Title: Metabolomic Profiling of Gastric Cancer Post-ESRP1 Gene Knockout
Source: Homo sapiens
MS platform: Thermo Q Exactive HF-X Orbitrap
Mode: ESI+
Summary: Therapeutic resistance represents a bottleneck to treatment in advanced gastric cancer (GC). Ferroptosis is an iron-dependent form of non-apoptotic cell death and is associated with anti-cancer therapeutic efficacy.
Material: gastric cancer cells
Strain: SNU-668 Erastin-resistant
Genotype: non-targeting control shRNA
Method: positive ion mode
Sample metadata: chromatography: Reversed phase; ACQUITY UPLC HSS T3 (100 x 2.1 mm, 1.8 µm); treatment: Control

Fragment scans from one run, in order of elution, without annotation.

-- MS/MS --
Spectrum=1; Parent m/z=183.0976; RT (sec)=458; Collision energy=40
m/z (Th)|height
58.9983|51.2
82.0141|100.0
98.9779|46.7
99.0292|50.2
100.0243|96.5
101.0257|14.6
101.9772|18.6
116.9883|62.2
117.0395|83.2
117.9895|17.7
118.0363|15.3
119.0552|39.9
119.9874|29.1
126.9725|20.6
134.9986|59.3
135.9995|14.2
140.0553|38.5
142.0712|16.2
144.9829|46.4
162.9933|70.9
163.9946|16.4
172.9777|46.2

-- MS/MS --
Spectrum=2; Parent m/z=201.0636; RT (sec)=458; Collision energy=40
m/z (Th)|height
58.9539|21.1
58.9983|23.9
76.9643|43.4
82.0141|14.2
98.9779|41.2
99.0292|21.5
99.9798|53.0
100.0238|13.4
116.9883|44.0
117.0396|33.5
117.9902|84.2
119.0551|20.4
126.9724|22.9
134.9987|30.1
136.0003|25.2
137.0211|17.6
144.9828|38.2
157.0707|16.9
162.9933|43.3
172.9778|48.0
190.9882|100.0
191.9893|26.2

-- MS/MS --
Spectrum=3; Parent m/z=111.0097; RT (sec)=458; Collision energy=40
m/z (Th)|height
68.9826|21.8
69.9834|100.0
70.9801|98.0
78.9992|7.8
79.9971|2.1
82.0140|9.7
83.0151|48.2
84.0116|44.8
86.9930|17.4
87.9941|80.9
88.0050|39.7
88.9905|76.3
89.0022|14.2
97.0093|4.2
100.0241|8.9
101.0256|51.4
102.0220|44.9
105.0036|6.8
106.0043|38.5
107.0007|33.7
111.0102|3.9

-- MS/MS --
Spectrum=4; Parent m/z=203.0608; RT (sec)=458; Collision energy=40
m/z (Th)|height
58.9982|26.4
60.9499|27.4
78.9614|54.3
99.0294|23.0
100.9754|30.7
101.0247|15.6
101.9772|57.6
117.0397|42.4
118.0406|16.6
118.9860|32.7
119.0540|20.6
119.9876|100.0
128.9699|16.8
136.9965|25.8
137.9980|29.0
139.0187|20.2
146.9807|34.0
157.0703|22.1
162.0348|15.8
164.9912|36.6
174.9757|37.8
192.9863|86.8

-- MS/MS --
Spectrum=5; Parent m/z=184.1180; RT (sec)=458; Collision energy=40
m/z (Th)|height
83.0151|28.7
84.0116|24.4
99.0293|55.0
100.9756|23.5
101.0254|42.2
101.9772|47.9
102.0219|25.9
117.0396|100.0
117.9913|26.6
118.0410|29.0
118.9861|29.2
119.0368|24.1
119.9876|79.0
135.9995|30.5
136.9962|32.2
145.9838|25.1
146.9806|23.6
157.0706|33.7
163.9942|38.8
164.9911|39.6
173.9790|24.1
174.9754|24.0

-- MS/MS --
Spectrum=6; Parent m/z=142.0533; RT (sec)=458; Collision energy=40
m/z (Th)|height
58.0657|7.1
58.9983|100.0
59.9547|5.9
59.9991|13.5
60.9511|21.8
77.0088|18.3
82.0141|60.1
83.0150|9.8
99.0293|26.4
100.0243|59.0
100.9814|6.3
101.0261|16.8
101.9772|21.9
117.0396|60.5
118.0391|12.9
118.9675|7.8
118.9914|10.6
119.0372|16.7
119.0557|12.5
119.9876|40.2
135.0502|9.1
137.9978|9.5

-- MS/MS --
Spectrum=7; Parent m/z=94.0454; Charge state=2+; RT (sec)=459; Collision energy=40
m/z (Th)|height
62.0243|66.6
62.5249|12.5
63.0230|8.4
71.0295|100.0
71.5301|18.5
72.0282|13.7
80.0347|2.2
82.0141|14.6
82.5373|2.6
83.0151|2.2
100.0245|7.5

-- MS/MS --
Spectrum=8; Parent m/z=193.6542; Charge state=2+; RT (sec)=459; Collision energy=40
m/z (Th)|height
55.0548|11.4
68.9824|10.5
69.0702|8.8
70.9800|8.1
111.0100|15.3
112.0063|14.6
114.5761|11.8
121.5837|11.6
128.0189|9.6
129.0205|32.6
130.0167|33.9
147.0506|8.0
161.6326|20.1
170.0655|14.8
170.6380|100.0
171.1392|29.0
171.6377|16.4
179.6432|29.6
180.1441|7.7
182.9567|15.3
210.9518|43.7
211.9527|13.4

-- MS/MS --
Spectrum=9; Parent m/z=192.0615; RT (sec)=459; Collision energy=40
m/z (Th)|height
68.9826|29.2
69.9836|4.1
70.9798|4.2
82.0141|24.7
83.0152|2.9
86.9931|14.9
88.9903|5.0
100.0246|15.3
101.0251|2.3
105.0033|3.8
107.0013|4.2
110.0088|45.1
111.0098|6.9
128.0191|100.0
129.0204|13.9
146.0301|6.5
147.0511|4.3
151.0347|5.0
164.9475|2.7
170.0656|6.7
181.9610|4.0
182.9567|9.4

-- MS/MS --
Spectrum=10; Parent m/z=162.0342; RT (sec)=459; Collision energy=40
m/z (Th)|height
58.9984|8.4
59.9991|16.2
60.9511|51.0
60.9959|23.6
78.9615|100.0
79.9621|8.0
84.0116|8.3
96.9719|23.0
101.0263|6.4
101.9772|36.9
102.0215|8.7
110.0090|6.5
118.0410|11.8
119.0374|14.8
119.9876|72.1
120.9887|10.3
121.0523|8.3
128.0191|9.8
130.0163|11.8
137.9980|21.4
139.0194|7.8
157.0292|7.6

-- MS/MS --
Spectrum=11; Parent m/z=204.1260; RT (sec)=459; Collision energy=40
m/z (Th)|height
60.9959|80.6
78.9617|34.8
79.9619|32.6
84.0114|44.2
101.0264|53.1
101.9766|45.2
102.0219|42.6
102.9785|34.4
103.9741|30.9
119.0370|100.0
119.9872|58.9
120.9881|74.4
121.0528|63.2
121.9845|65.5
137.9974|30.6
145.0340|47.9
159.0703|42.8
162.9926|40.0
165.9922|32.1
180.9580|35.0
193.9878|71.8
194.9840|31.7

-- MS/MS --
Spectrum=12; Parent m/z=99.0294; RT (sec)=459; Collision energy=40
m/z (Th)|height
57.9355|8.3
58.9539|100.0
58.9986|2.0
77.9993|2.0
82.0142|21.8
87.0422|2.9
88.0047|14.2
99.0294|19.8

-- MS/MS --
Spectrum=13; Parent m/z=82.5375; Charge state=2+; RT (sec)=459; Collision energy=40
m/z (Th)|height
55.0547|2.3
62.0243|59.9
62.5249|9.4
63.0230|7.8
71.0295|100.0
71.5302|18.9
72.0282|14.8
80.0351|3.4
100.0245|9.5

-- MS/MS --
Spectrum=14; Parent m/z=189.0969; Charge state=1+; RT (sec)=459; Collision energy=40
m/z (Th)|height
68.9826|52.6
69.9833|6.0
86.9930|100.0
87.9939|11.7
105.0034|69.8
106.0043|8.1
123.0138|3.4
129.0398|5.0
147.0501|33.7
148.0515|5.2
165.0608|3.6

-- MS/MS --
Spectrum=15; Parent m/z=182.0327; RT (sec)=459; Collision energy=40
m/z (Th)|height
58.9539|22.7
58.9983|41.3
82.0141|79.4
98.9780|28.4
99.0292|35.1
99.9801|64.5
100.0243|81.1
113.9638|14.5
116.9883|38.4
117.0396|66.3
117.9904|100.0
118.0356|13.1
119.0551|33.8
126.9726|13.5
134.9987|39.5
136.0006|23.2
140.0553|32.3
141.0060|13.3
142.0712|15.0
144.9828|30.8
162.9933|46.9
172.9777|30.5

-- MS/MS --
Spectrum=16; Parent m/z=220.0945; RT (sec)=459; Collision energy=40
m/z (Th)|height
58.9539|23.8
76.9643|100.0
77.9650|11.3
94.9747|15.6
99.9799|34.0
117.0395|10.9
117.9903|62.0
118.9880|10.2
136.0007|18.0
136.9989|9.3
137.0210|46.1
155.0319|38.5
157.0705|9.4
160.0373|23.0
173.9792|11.1
174.9756|12.5
178.0476|16.1
191.9900|18.9
192.9862|20.0
197.0773|9.9
201.9738|30.8
202.9707|32.9

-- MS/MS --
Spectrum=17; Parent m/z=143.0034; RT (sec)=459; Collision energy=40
m/z (Th)|height
58.9984|13.5
59.9991|32.5
60.9511|63.4
60.9959|35.2
61.9520|6.1
78.0096|7.0
79.0064|8.5
83.0151|15.5
84.0116|17.4
100.0307|7.0
101.0259|28.9
101.9773|49.0
102.0218|25.0
102.9776|5.6
118.0410|24.4
118.9679|6.7
119.0372|23.6
119.9877|100.0
120.9658|5.5
120.9891|12.6
136.0521|4.9
137.9981|33.3

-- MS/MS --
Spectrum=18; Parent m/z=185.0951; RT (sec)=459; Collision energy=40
m/z (Th)|height
60.9958|31.1
84.0116|48.7
84.9600|100.0
98.9618|28.8
100.9758|36.0
101.0265|31.8
102.0219|62.4
114.9563|63.0
115.9641|33.7
116.9719|66.1
117.0396|29.4
117.9795|54.3
118.0409|27.1
118.9859|54.2
119.0371|52.0
136.9962|57.6
142.0532|26.1
145.0340|78.8
146.9805|40.3
162.9938|30.2
164.9912|77.8
174.9758|39.5

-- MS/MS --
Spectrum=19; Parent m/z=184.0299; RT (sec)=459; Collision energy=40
m/z (Th)|height
60.9511|24.2
83.0152|27.8
84.0115|24.5
99.0293|52.9
101.0262|44.1
101.9772|61.6
102.0219|27.6
114.9559|32.7
116.9721|30.1
117.0396|95.1
118.0410|30.5
118.9863|28.2
119.0377|23.7
119.9876|100.0
135.9997|27.2
136.9963|28.9
137.9981|25.8
145.9839|19.9
146.9808|21.3
157.0708|33.1
163.9944|35.1
164.9914|32.7

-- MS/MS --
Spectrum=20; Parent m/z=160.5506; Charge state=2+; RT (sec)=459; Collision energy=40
m/z (Th)|height
58.9539|38.5
58.9983|61.6
76.9643|100.0
77.0088|11.9
77.9651|12.1
82.0141|26.1
94.9747|19.3
99.0293|23.5
99.9801|40.8
100.0237|22.6
101.9772|10.7
110.0089|19.6
117.0396|46.0
117.9905|68.0
118.0409|15.1
118.9918|14.7
119.0372|13.1
119.0557|29.4
119.9877|20.0
128.0192|30.7
136.0008|15.3
157.0704|12.7

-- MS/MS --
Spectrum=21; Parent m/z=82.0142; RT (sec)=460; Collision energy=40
m/z (Th)|height
62.0243|47.9
71.0295|100.0
80.0347|3.6
82.0141|15.0

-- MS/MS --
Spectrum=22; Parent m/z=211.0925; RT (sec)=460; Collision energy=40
m/z (Th)|height
68.9826|52.1
69.9834|6.0
82.0141|26.8
86.9930|72.6
87.9940|8.6
100.0245|12.6
105.0034|38.6
106.0044|5.5
110.0088|45.8
111.0102|6.1
128.0191|100.0
129.0201|13.1
129.0402|6.8
146.0297|6.1
147.0500|55.3
148.0515|8.2
151.0355|5.5
164.9911|8.5
165.0604|7.5
170.0658|11.5
182.9564|3.6
192.9412|3.6

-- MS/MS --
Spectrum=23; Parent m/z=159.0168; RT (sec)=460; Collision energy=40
m/z (Th)|height
58.9539|51.7
58.9983|20.6
76.9643|94.1
77.0087|4.2
82.0141|14.7
84.9600|3.8
94.9746|17.6
99.0292|37.3
99.9800|56.2
100.0237|13.4
117.0396|84.5
117.9904|100.0
118.0409|13.4
118.9919|5.2
119.0373|6.7
119.0556|11.4
135.0501|13.8
136.0008|27.6
137.0216|8.1
140.0552|6.3
155.0328|6.7
157.0706|5.1

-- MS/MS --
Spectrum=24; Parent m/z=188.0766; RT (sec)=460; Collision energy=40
m/z (Th)|height
68.9826|52.9
82.0142|2.3
86.9930|100.0
100.0243|3.7
105.0033|68.6
110.0088|4.2
118.0351|3.3
123.0140|3.9
128.0191|9.9
129.0401|5.2
146.0304|7.3
147.0502|37.4
165.0614|4.9

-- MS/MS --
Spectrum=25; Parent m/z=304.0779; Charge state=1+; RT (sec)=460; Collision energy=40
m/z (Th)|height
145.9838|4.8
155.9683|7.6
156.9651|6.4
163.9938|5.0
172.9775|8.8
173.9785|15.8
174.9756|12.8
183.9627|5.7
190.9880|11.9
191.9894|17.9
192.9862|15.5
200.9724|26.6
201.9736|43.8
202.9705|35.0
218.9830|58.5
219.9841|100.0
220.9812|82.3
244.0203|6.7
245.0184|5.5
261.0302|13.5
262.0311|33.6
263.0280|25.4

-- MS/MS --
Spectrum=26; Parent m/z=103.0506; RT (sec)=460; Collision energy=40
m/z (Th)|height
60.0812|2.1
62.0243|50.7
71.0295|100.0
80.0353|7.5
82.0141|44.4
83.0150|5.2
100.0245|45.2
101.0258|5.4

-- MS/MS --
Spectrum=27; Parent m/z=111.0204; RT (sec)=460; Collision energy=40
m/z (Th)|height
56.9653|4.3
68.9826|13.7
69.9834|69.1
70.9800|69.6
78.9993|20.7
79.9970|5.9
82.0142|7.6
83.0151|35.9
84.0115|33.3
86.9930|10.8
87.9938|51.8
88.0048|100.0
88.9906|55.4
89.0024|34.8
97.0097|12.7
98.0076|4.1
100.0245|7.2
101.0255|36.3
102.0218|34.2
105.0032|5.5
106.0041|30.1
107.0008|24.1

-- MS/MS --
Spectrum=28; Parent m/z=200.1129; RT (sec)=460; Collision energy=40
m/z (Th)|height
58.9539|26.4
76.9643|53.7
94.9748|9.0
98.9780|23.4
99.0293|19.2
99.9800|58.5
116.9886|25.9
117.0395|37.6
117.9904|100.0
126.9724|9.8
134.9987|20.7
136.0009|27.9
137.0213|21.5
141.0062|9.7
144.9831|20.1
154.0414|39.1
155.0309|15.8
160.0374|16.0
162.9934|23.2
172.9779|27.4
178.0479|9.6
190.9883|63.5

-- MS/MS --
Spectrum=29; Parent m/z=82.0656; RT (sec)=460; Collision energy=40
m/z (Th)|height
53.0191|3.0
55.0548|2.4
62.0243|66.0
71.0295|100.0
80.0346|3.1

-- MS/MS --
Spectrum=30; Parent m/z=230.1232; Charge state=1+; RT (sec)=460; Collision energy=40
m/z (Th)|height
68.9826|51.2
82.0145|10.4
84.9599|27.4
86.9930|100.0
87.9938|9.6
100.0247|8.3
105.0034|69.9
106.0046|9.0
110.0086|17.7
128.0193|51.0
129.0200|6.5
129.0401|8.1
147.0500|97.3
148.0516|12.7
164.9906|15.0
165.0607|17.2
170.0664|20.8
184.9548|5.8
189.0968|7.7
206.9218|8.9
207.0384|10.2
224.9321|12.5
